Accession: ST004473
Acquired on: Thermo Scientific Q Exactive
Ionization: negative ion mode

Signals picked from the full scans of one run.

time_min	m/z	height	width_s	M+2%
10.91	90.019	8.3e5	3	-
10.91	101.061	5.0e5	8	-
10.92	119.026	6.5e5	8	-
10.93	106.041	1.0e6	1	-
10.93	73.029	8.9e5	19	-
10.93	244.972	2.6e5	8	-
10.94	184.997	8.1e5	3	-
10.94	245.223	2.6e5	9	-
10.94	221.160	2.5e5	8	-
10.94	126.905	4.4e5	2	-
10.94	220.948	3.2e5	12	-
10.94	247.947	2.3e5	15	-
10.95	184.994	7.8e5	4	-
10.95	116.111	8.0e5	2	-
10.95	173.045	5.5e5	16	-
10.96	116.973	3.9e5	17	-
10.96	221.158	3.5e5	2	-
10.96	145.030	3.1e5	16	-
10.96	248.195	2.3e5	1	-
10.96	195.138	2.1e5	2	-
10.96	223.056	3.7e5	3	-
10.96	175.047	2.6e5	10	-
10.97	106.041	4.1e5	1	-
10.97	185.159	6.8e5	3	-
10.98	126.905	5.1e5	4	-
10.98	75.009	8.6e5	3	-
10.98	91.031	5.5e5	5	-
10.99	207.058	3.3e5	52	-
10.99	185.174	2.7e5	5	-
11.01	117.038	7.4e5	9	-
11.01	119.026	3.1e5	3	-
11.01	91.031	6.1e5	2	-
11.01	116.111	6.0e5	7	-
11.02	75.009	8.7e5	1	-
11.02	221.157	4.0e5	7	-
11.03	119.017	7.4e5	1	-
11.03	248.195	2.7e5	6	-
11.04	389.121	7.9e5	29	-
11.04	91.031	7.5e5	2	-
11.04	245.219	5.8e5	6	-
11.04	195.137	2.6e5	6	-
11.04	184.998	6.9e5	3	-
11.04	244.979	3.5e5	3	-
11.04	116.033	3.0e5	3	-
11.04	220.951	2.3e5	3	-
11.05	75.009	8.3e5	2	-
11.05	185.156	1.2e6	7	-
11.05	92.062	2.9e5	6	-
11.05	103.040	2.6e5	4	-
11.06	212.093	4.6e5	9	-
11.08	75.009	9.4e5	8	-
11.08	184.996	1.4e6	4	-
11.08	125.900	5.1e5	5	-
11.08	220.948	4.4e5	4	-
11.08	92.006	3.2e5	3	-
11.08	194.964	2.9e5	4	-
11.08	247.947	2.5e5	4	-
11.09	244.975	6.8e5	4	-
11.09	119.017	8.1e5	5	-
11.09	106.041	4.6e5	1	-
11.10	112.986	5.4e5	2	-
11.10	116.033	4.1e5	2	-
11.10	167.997	2.7e5	19	-
11.10	91.031	9.1e5	5	-
11.10	73.029	8.6e5	4	-
11.10	116.112	4.5e5	3	-
11.11	195.138	3.2e5	6	-
11.11	248.198	2.7e5	5	-
11.11	118.082	2.3e5	6	-
11.11	185.157	1.4e6	3	-
11.12	184.979	5.0e5	7	-
11.12	115.040	8.8e5	4	-
11.12	116.031	4.2e5	2	-
11.13	185.174	5.1e5	2	-
11.14	75.000	6.7e5	10	-
11.14	73.020	4.7e5	15	-
11.14	245.242	2.5e5	11	-
11.14	125.900	5.8e5	3	-
11.14	112.986	5.5e5	2	-
11.15	118.001	2.2e5	6	-
11.16	366.150	7.0e5	41	-
11.16	564.229	5.9e5	39	-
11.16	381.135	4.5e5	31	-
11.16	343.075	2.1e5	39	-
11.16	223.056	5.2e5	9	-
11.17	87.027	3.3e5	13	-
11.17	102.056	2.1e5	37	-
11.18	119.017	7.9e5	4	-
11.18	116.112	3.5e5	8	-
11.19	165.040	9.3e5	43	-
11.20	73.020	5.5e5	2	-
11.20	388.125	2.5e5	6	-
11.20	201.071	5.5e5	34	-
11.20	459.136	2.7e5	8	-
11.21	437.154	1.1e6	8	-
11.21	273.053	4.8e5	7	-
11.21	116.972	3.2e5	2	-
11.21	118.082	2.8e5	15	-
11.21	106.041	8.8e5	2	-
11.22	91.031	1.1e6	5	-
11.22	115.040	7.7e5	3	-
11.22	252.074	4.9e5	8	-
11.22	103.022	3.6e5	35	-
11.22	194.963	3.0e5	14	-
11.22	118.000	2.8e5	11	-
11.22	74.003	2.7e5	20	-
11.22	128.035	5.2e5	3	-
11.22	187.061	2.9e5	9	-
11.22	253.067	2.8e5	6	-
11.23	89.024	1.7e6	6	-
11.23	221.159	5.8e5	18	-
11.23	116.973	3.9e5	2	-
11.23	215.033	3.4e5	35	-
11.23	195.139	3.0e5	5	-
11.23	116.033	2.1e5	18	-
11.23	73.020	5.5e5	3	-
11.23	92.062	4.8e5	18	-
11.23	248.195	3.0e5	16	-
11.23	74.044	2.6e5	20	-
11.24	207.081	2.5e5	7	-
11.24	91.031	1.1e6	2	-
11.24	223.056	5.9e5	3	-
11.25	128.072	4.2e5	37	-
11.25	117.929	2.5e5	40	-
11.25	202.072	3.9e5	11	-
11.25	144.067	2.7e5	10	-
11.26	128.035	6.1e5	2	-
11.26	247.082	3.2e5	12	-
11.26	174.041	2.3e5	6	-
11.26	100.031	1.3e6	17	-
11.27	143.024	1.3e6	50	-
11.27	91.031	1.2e6	4	-
11.27	243.091	3.4e5	32	-
11.28	119.017	8.7e5	10	-
11.28	73.020	5.6e5	2	-
11.28	87.027	3.8e5	7	-
11.28	75.009	8.8e5	3	-
11.28	105.989	7.4e5	3	-
11.29	106.041	1.2e6	2	-
11.29	115.040	8.2e5	5	-
11.29	83.025	4.2e5	1	-
11.29	365.139	2.9e5	21	-
11.29	120.057	2.4e5	25	-
11.29	156.030	2.4e5	7	-
11.29	75.000	8.2e5	11	-
11.29	148.044	5.1e5	4	-
11.30	153.059	2.2e5	7	-
11.30	219.047	2.2e5	28	-
11.31	73.029	1.7e6	23	-
11.32	89.024	1.6e6	2	-
11.32	131.044	7.6e5	28	-
11.32	158.939	2.9e5	34	-
11.32	77.015	2.3e5	65	-
11.32	153.059	2.3e5	3	-
11.32	247.102	1.7e6	35	-
11.32	222.047	1.4e6	41	-
11.32	179.056	9.6e5	36	-
11.32	87.009	7.1e5	35	-
11.32	373.164	5.9e5	29	-
11.32	239.077	5.6e5	34	-
11.32	233.103	3.5e5	7	-
11.32	249.069	2.3e5	49	-
11.33	166.062	1.4e6	35	-
11.33	100.031	1.4e6	19	-
11.33	267.079	1.3e6	46	-
11.33	131.091	8.1e5	78	-
11.33	122.045	8.1e5	36	-
11.33	148.052	7.8e5	24	-
11.33	231.082	7.2e5	35	-
11.33	453.163	5.1e5	34	-
11.33	393.142	4.6e5	40	-
11.33	316.171	3.2e5	36	-
11.33	225.054	2.7e5	32	-
11.33	392.150	2.6e5	11	-
11.34	223.056	6.2e5	3	-
11.34	189.076	3.0e5	9	-
11.34	309.132	2.9e5	28	-
11.34	116.973	3.3e5	2	-
11.35	431.181	1.1e6	29	-
11.35	91.031	1.2e6	3	-
11.35	369.153	3.3e5	28	-
11.35	110.045	2.4e5	28	-
11.36	131.035	7.3e5	6	-
11.36	186.080	3.7e5	32	-
11.36	123.092	2.1e5	7	-
11.36	229.066	2.0e5	16	-
11.36	183.070	1.2e6	34	-
11.36	244.975	9.6e5	11	-
11.36	73.020	7.1e5	16	-
11.36	185.173	6.4e5	11	-
11.36	104.035	5.4e5	36	-
11.37	91.031	1.1e6	2	-
11.37	223.056	5.6e5	6	-
11.37	76.039	3.0e5	34	-
11.37	193.035	1.4e6	34	-
11.37	250.076	7.0e5	47	-
11.37	184.979	6.0e5	1	-
11.38	245.217	7.5e5	5	-
11.38	118.023	6.7e5	2	-
11.38	94.039	2.2e5	31	-
